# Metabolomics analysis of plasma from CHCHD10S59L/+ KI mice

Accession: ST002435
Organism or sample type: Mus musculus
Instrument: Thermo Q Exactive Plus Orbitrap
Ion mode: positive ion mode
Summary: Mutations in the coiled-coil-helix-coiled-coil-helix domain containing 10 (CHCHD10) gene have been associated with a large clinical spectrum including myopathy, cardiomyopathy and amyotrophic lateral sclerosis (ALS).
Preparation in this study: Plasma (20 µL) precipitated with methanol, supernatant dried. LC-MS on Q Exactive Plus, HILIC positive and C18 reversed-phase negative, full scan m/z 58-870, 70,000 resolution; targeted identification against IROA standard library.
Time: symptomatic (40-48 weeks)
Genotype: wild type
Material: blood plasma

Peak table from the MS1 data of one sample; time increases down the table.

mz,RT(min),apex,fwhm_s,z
102.092,0.09,3.1e5,1,1
144.983,0.32,3.5e5,57,-
124.087,0.33,5.2e5,4,-
124.087,0.38,5.2e5,2,-
114.056,0.42,3.0e5,48,-
112.076,0.55,5.6e5,11,-
139.123,0.60,8.1e5,15,1
70.066,0.60,2.9e5,10,-
114.067,0.62,3.2e5,7,-
111.092,0.63,4.6e5,14,-
120.102,0.63,3.7e5,7,-
72.082,0.67,3.4e5,31,-
102.092,0.71,4.0e5,39,-
70.066,0.75,2.9e5,6,-
120.102,0.79,3.8e5,6,-
104.071,0.79,3.4e5,27,-
124.087,0.80,5.6e5,35,-
130.160,0.81,4.5e5,32,-
102.092,0.81,4.0e5,4,-
70.066,0.82,3.0e5,7,-
114.067,0.84,3.8e5,21,-
120.102,0.85,3.9e5,6,-
102.092,0.85,4.0e5,17,-
112.076,0.87,5.8e5,15,-
70.066,0.88,2.9e5,4,-
104.071,0.91,3.2e5,14,-
120.102,0.92,3.8e5,3,-
111.092,0.93,3.0e5,15,-
151.097,0.94,3.4e5,43,-
852.285,0.94,2.7e5,5,1
807.224,0.96,6.2e5,6,-
740.160,0.96,5.0e5,4,1
806.215,0.96,2.8e5,6,-
123.100,0.97,3.9e5,58,-
70.066,0.97,2.9e5,10,-
100.076,1.00,3.5e5,13,1
112.076,1.00,5.0e5,4,-
737.144,1.02,6.3e5,2,-
736.139,1.02,7.4e5,2,-
666.060,1.02,6.1e5,2,1
255.066,1.03,8.8e5,3,1
124.087,1.03,4.9e5,8,-
285.077,1.03,3.4e5,3,1
235.093,1.04,3.2e5,3,1
123.045,1.04,3.0e5,4,-
134.060,1.05,6.9e5,1,-
243.102,1.05,4.6e5,3,1
134.060,1.07,1.4e6,2,1
869.726,1.09,4.1e5,3,-
846.759,1.10,4.5e5,3,1
790.658,1.10,5.5e5,3,-
364.343,1.10,5.1e5,3,-
804.637,1.10,4.1e5,3,-
808.669,1.10,3.9e5,3,-
767.662,1.10,3.5e5,3,-
792.674,1.11,4.9e5,3,-
776.642,1.11,4.7e5,2,-
782.595,1.11,4.3e5,3,-
347.317,1.11,3.9e5,3,-
603.536,1.11,3.6e5,4,-
269.212,1.11,3.0e5,3,-
265.217,1.11,3.0e5,2,-
820.670,1.11,2.8e5,2,-
820.741,1.11,2.7e5,3,-
723.523,1.11,2.6e5,2,-
385.338,1.11,1.0e6,6,-
577.521,1.11,1.0e6,3,1
780.638,1.11,6.2e5,3,1
794.616,1.11,5.9e5,3,-
750.627,1.11,3.6e5,2,-
778.622,1.11,3.6e5,2,-
748.612,1.11,3.5e5,3,-
778.658,1.11,3.4e5,3,-
337.315,1.11,2.7e5,2,-
750.593,1.11,2.5e5,2,-
740.549,1.11,1.8e6,3,1
679.569,1.11,1.8e6,3,1
722.614,1.11,1.7e6,3,1
279.196,1.11,1.7e6,4,1
687.574,1.11,1.6e6,3,1
319.285,1.11,1.2e6,3,1
869.377,1.11,1.1e6,3,-
695.561,1.11,1.0e6,3,-
575.505,1.11,9.8e5,3,1
416.269,1.11,7.6e5,3,-
631.495,1.11,7.6e5,3,-
766.658,1.11,6.8e5,3,-
713.595,1.11,6.3e5,3,-
685.559,1.11,6.2e5,3,-
806.653,1.11,6.0e5,3,1
708.580,1.11,5.9e5,2,1
792.637,1.11,5.9e5,2,-
634.542,1.11,5.8e5,2,-
686.560,1.11,5.6e5,3,-
259.206,1.11,5.3e5,7,-
820.632,1.11,5.3e5,3,-
794.653,1.11,5.1e5,3,-
761.594,1.11,4.8e5,2,-
746.610,1.11,4.8e5,2,-
273.258,1.11,4.8e5,5,-
790.622,1.11,4.7e5,2,-
848.773,1.11,4.7e5,3,-
626.538,1.11,4.5e5,3,-
658.544,1.11,4.5e5,3,-
764.608,1.11,4.4e5,3,-
647.542,1.11,4.0e5,3,-
818.653,1.11,3.9e5,2,-
339.197,1.11,3.5e5,3,-
762.629,1.11,3.4e5,2,-
549.489,1.11,3.3e5,2,-
752.643,1.11,3.3e5,3,-
796.630,1.11,3.2e5,2,-
776.607,1.11,3.0e5,2,-
682.616,1.11,2.8e5,2,-
706.616,1.11,2.7e5,4,-
807.620,1.11,2.6e5,2,-
352.249,1.11,2.6e5,2,-
823.651,1.11,2.5e5,2,-
774.627,1.11,2.4e5,2,-
714.606,1.12,1.6e6,3,1
701.553,1.12,1.4e6,4,-
219.175,1.12,9.7e5,14,-
636.559,1.12,7.7e5,3,1
605.479,1.12,7.6e5,4,1
771.599,1.12,7.1e5,5,-
764.644,1.12,6.6e5,3,1
601.521,1.12,5.6e5,3,-
720.596,1.12,5.4e5,3,-
760.588,1.12,5.2e5,3,-
782.653,1.12,5.1e5,3,-
195.102,1.12,4.8e5,4,-
801.554,1.12,4.5e5,2,-
766.622,1.12,4.5e5,3,-
762.599,1.12,4.5e5,3,1
788.643,1.12,4.3e5,3,-
798.591,1.12,4.1e5,3,-
780.604,1.12,3.7e5,3,-
638.573,1.12,3.5e5,3,-
702.216,1.12,3.4e5,2,-
573.490,1.12,3.2e5,3,-
146.105,1.12,2.5e5,2,-
336.312,1.12,1.2e6,3,-
640.518,1.12,1.0e6,3,1
607.496,1.12,6.9e5,3,-
313.275,1.12,6.4e5,5,-
241.196,1.12,6.2e5,6,-
591.500,1.12,6.2e5,2,-
726.592,1.12,6.1e5,2,-
381.192,1.12,5.6e5,5,-
397.384,1.12,5.5e5,5,-
642.533,1.12,5.5e5,3,-
217.196,1.12,5.4e5,5,-
148.120,1.12,5.4e5,5,-
203.144,1.12,5.2e5,5,-
617.516,1.12,5.1e5,3,-
800.570,1.12,4.8e5,4,-
682.580,1.12,4.7e5,2,-
283.206,1.12,4.6e5,4,-
699.538,1.12,4.3e5,3,-
199.148,1.12,3.7e5,2,-
649.396,1.12,3.6e5,1,-
638.502,1.12,3.6e5,2,-
285.259,1.12,3.4e5,5,-
276.205,1.12,3.4e5,2,-
730.599,1.12,3.0e5,2,-
603.464,1.12,3.0e5,3,-
215.107,1.12,2.9e5,2,-
671.579,1.12,2.7e5,3,-
822.647,1.12,2.7e5,3,-
331.191,1.13,2.1e6,5,1
347.186,1.13,1.7e6,5,1
621.313,1.13,1.6e6,3,1
733.543,1.13,1.4e6,4,1
261.186,1.13,1.2e6,4,-
712.592,1.13,1.1e6,3,-
717.548,1.13,1.1e6,4,1
189.164,1.13,9.7e5,13,-
203.180,1.13,9.5e5,6,-
229.196,1.13,8.5e5,4,-
375.218,1.13,8.1e5,5,-
786.590,1.13,7.9e5,5,1
141.070,1.13,7.3e5,6,-
249.149,1.13,7.3e5,5,-
680.483,1.13,6.7e5,3,1
668.548,1.13,6.0e5,3,-
589.484,1.13,5.7e5,3,-
287.274,1.13,5.7e5,5,-
633.511,1.13,5.6e5,3,-
792.577,1.13,5.5e5,3,-
728.584,1.13,5.0e5,3,1
715.532,1.13,4.9e5,4,-
223.133,1.13,4.8e5,5,-
155.086,1.13,4.8e5,4,-
209.118,1.13,4.5e5,5,-
743.562,1.13,4.4e5,3,1
615.501,1.13,3.9e5,2,-
724.575,1.13,3.9e5,3,-
193.196,1.13,3.7e5,2,-
711.559,1.13,3.7e5,2,-
590.486,1.13,3.7e5,3,-
313.290,1.13,3.4e5,4,-
691.532,1.13,3.2e5,1,-
808.632,1.13,2.8e5,3,-
261.258,1.13,2.6e5,2,-
613.485,1.13,2.5e5,3,-
632.397,1.13,2.0e6,3,1
703.568,1.13,1.9e6,4,1
770.595,1.13,1.8e6,5,-
243.211,1.13,1.6e6,6,-
682.366,1.13,1.6e6,3,1
784.575,1.13,1.4e6,4,1
128.063,1.13,1.1e6,6,-
638.339,1.13,1.1e6,3,1
735.556,1.13,1.0e6,4,-
257.227,1.13,9.6e5,6,-
666.533,1.13,9.4e5,3,1
183.102,1.13,9.3e5,3,-
702.556,1.13,8.8e5,3,-
750.567,1.13,8.7e5,3,-
177.092,1.13,8.6e5,6,-
215.180,1.13,8.6e5,5,-
191.107,1.13,8.3e5,6,-
219.211,1.13,7.8e5,6,-
339.290,1.13,7.2e5,5,-
329.176,1.13,7.0e5,5,-
778.598,1.13,6.7e5,4,1
201.164,1.13,6.4e5,7,-
610.542,1.13,6.2e5,3,-
661.558,1.13,6.0e5,4,1
167.071,1.13,5.6e5,6,-
231.139,1.13,5.1e5,6,-
749.537,1.13,4.9e5,3,-
734.574,1.13,4.6e5,3,-
626.481,1.13,4.4e5,3,-
675.538,1.13,4.3e5,3,-
628.197,1.13,4.2e5,2,-
337.274,1.13,4.2e5,4,-
325.202,1.13,4.0e5,3,-
652.554,1.13,3.9e5,2,-
643.535,1.13,3.8e5,1,-
300.205,1.13,3.7e5,4,-
591.442,1.13,3.7e5,2,-
287.201,1.13,3.7e5,3,-
381.353,1.13,3.6e5,4,-
659.544,1.13,3.5e5,2,-
782.560,1.13,3.2e5,2,-
700.541,1.13,3.2e5,2,-
684.544,1.13,3.1e5,2,-
683.542,1.13,3.0e5,3,-
243.175,1.13,2.7e5,3,-
772.606,1.13,2.7e5,3,-
257.154,1.13,2.6e5,2,-
648.392,1.14,7.1e5,4,-
259.243,1.14,6.2e5,5,-
554.459,1.14,6.0e5,3,-
766.562,1.14,5.4e5,4,-
169.102,1.14,4.4e5,5,-
223.064,1.14,3.5e5,3,-
568.474,1.14,3.5e5,3,-
808.573,1.14,3.4e5,1,-
179.180,1.14,2.7e5,4,-
165.091,1.14,1.8e6,5,-
205.123,1.14,9.6e5,5,-
371.103,1.14,7.4e5,3,-
337.025,1.14,6.4e5,2,-
313.181,1.14,5.7e5,5,-
173.096,1.14,5.3e5,5,-
551.411,1.14,4.0e5,2,-
584.469,1.14,2.7e5,1,-
336.226,1.15,1.1e6,5,-
350.206,1.15,7.3e5,6,-
143.086,1.15,6.9e5,8,-
223.097,1.15,3.2e5,2,-
177.164,1.15,2.9e5,4,-
419.317,1.15,1.1e6,3,-
488.327,1.15,6.3e5,3,-
201.091,1.15,3.7e5,3,-
516.406,1.15,3.3e5,1,-
380.338,1.15,2.0e6,2,-
431.180,1.15,2.0e6,3,1
365.197,1.15,1.5e6,5,1
408.370,1.15,7.1e5,4,-
365.321,1.15,6.2e5,5,-
363.182,1.15,5.5e5,5,-
219.102,1.15,4.8e5,4,-
389.197,1.15,4.7e5,3,-
231.102,1.15,4.3e5,3,-
385.223,1.15,4.2e5,2,-
345.171,1.15,4.0e5,3,-
731.527,1.15,3.9e5,3,-
255.211,1.15,3.0e5,3,-
279.160,1.15,2.7e5,2,-
484.307,1.16,1.8e6,3,-
544.365,1.16,1.5e6,3,1
353.233,1.16,1.3e6,6,-
391.285,1.16,1.2e6,4,1
500.303,1.16,5.2e5,3,-
116.063,1.16,3.6e5,5,-
722.583,1.16,3.1e5,2,-
460.296,1.16,1.6e6,3,1
363.312,1.16,1.1e6,3,-
379.249,1.16,9.8e5,5,-
574.448,1.16,8.4e5,3,-
513.287,1.16,7.1e5,3,-
463.379,1.16,6.1e5,3,-
273.186,1.16,5.9e5,6,-
694.580,1.16,5.7e5,2,-
425.306,1.16,5.5e5,2,-
598.485,1.16,5.3e5,3,-
614.480,1.16,5.2e5,3,-
395.244,1.16,5.1e5,2,-
275.165,1.16,4.7e5,3,-
657.343,1.16,4.6e5,3,-
326.234,1.17,1.2e6,4,-
307.191,1.17,9.4e5,6,-
249.113,1.17,7.6e5,4,-
301.181,1.17,6.5e5,4,-
556.438,1.17,5.5e5,3,-
381.341,1.17,5.1e5,3,-
201.128,1.17,4.6e5,5,-
185.097,1.17,4.4e5,4,-
461.400,1.17,4.1e5,2,-
199.148,1.17,3.9e5,2,-
136.112,1.17,3.4e5,2,-
368.216,1.17,3.4e5,4,-
172.116,1.17,1.5e6,3,-
103.055,1.17,1.5e6,6,-
129.070,1.17,1.2e6,9,-
452.396,1.17,1.2e6,2,-
205.087,1.17,6.2e5,2,-
285.222,1.17,4.9e5,2,-
223.170,1.17,4.9e5,2,-
257.191,1.17,4.8e5,5,-
229.123,1.17,4.7e5,3,-
281.248,1.17,4.3e5,2,-
670.506,1.17,3.4e5,3,-
445.369,1.18,2.1e6,6,1
327.233,1.18,1.5e6,2,1
333.171,1.18,1.1e6,4,-
104.063,1.18,1.1e6,4,-
280.236,1.18,9.5e5,2,-
321.243,1.18,6.7e5,5,-
317.176,1.18,5.5e5,4,-
751.551,1.18,4.7e5,5,-
485.567,1.18,4.5e5,2,-
185.133,1.18,3.8e5,5,-
305.176,1.18,3.3e5,4,-
385.348,1.18,2.1e6,6,1
516.334,1.18,1.9e6,3,1
169.086,1.18,1.8e6,4,-
163.076,1.18,1.4e6,4,-
234.149,1.18,1.4e6,2,-
187.097,1.18,9.6e5,3,-
343.228,1.18,9.4e5,3,-
247.134,1.18,9.2e5,4,-
207.123,1.18,7.3e5,4,-
485.005,1.18,5.4e5,2,-
145.065,1.18,5.2e5,6,-
213.164,1.18,3.6e5,2,-
207.102,1.18,3.3e5,5,-
384.239,1.19,2.1e6,4,1
624.501,1.19,1.5e6,2,1
408.239,1.19,1.3e6,9,-
171.117,1.19,1.3e6,3,-
221.118,1.19,1.2e6,4,-
399.327,1.19,1.2e6,3,-
478.463,1.19,9.8e5,2,-
88.022,1.19,8.8e5,2,-
431.381,1.19,7.2e5,3,-
411.404,1.19,7.1e5,2,-
137.060,1.19,6.1e5,4,-
205.159,1.19,5.4e5,5,-
233.154,1.19,5.3e5,5,-
221.154,1.19,5.2e5,3,-
354.374,1.19,2.1e6,2,1
366.374,1.19,1.8e6,2,-
206.154,1.19,1.2e6,3,-
499.270,1.19,1.1e6,3,-
328.249,1.19,1.1e6,2,-
297.059,1.19,1.1e6,2,-
203.107,1.19,9.3e5,5,-
543.345,1.19,9.2e5,3,-
325.217,1.19,8.9e5,3,-
187.112,1.19,8.5e5,7,-
231.160,1.19,7.7e5,4,-
129.091,1.19,7.6e5,4,-
269.212,1.19,6.9e5,1,-
259.170,1.19,6.8e5,2,-
213.149,1.19,6.7e5,3,-
289.217,1.19,6.5e5,2,-
99.045,1.19,6.4e5,4,-
440.229,1.19,6.3e5,3,-
179.107,1.19,5.6e5,6,-
450.431,1.19,4.9e5,1,-
407.338,1.19,4.5e5,2,-
286.166,1.19,4.5e5,2,-
265.217,1.19,4.0e5,1,-
422.401,1.19,1.6e6,3,1
359.223,1.19,1.5e6,4,-
341.212,1.19,1.4e6,3,-
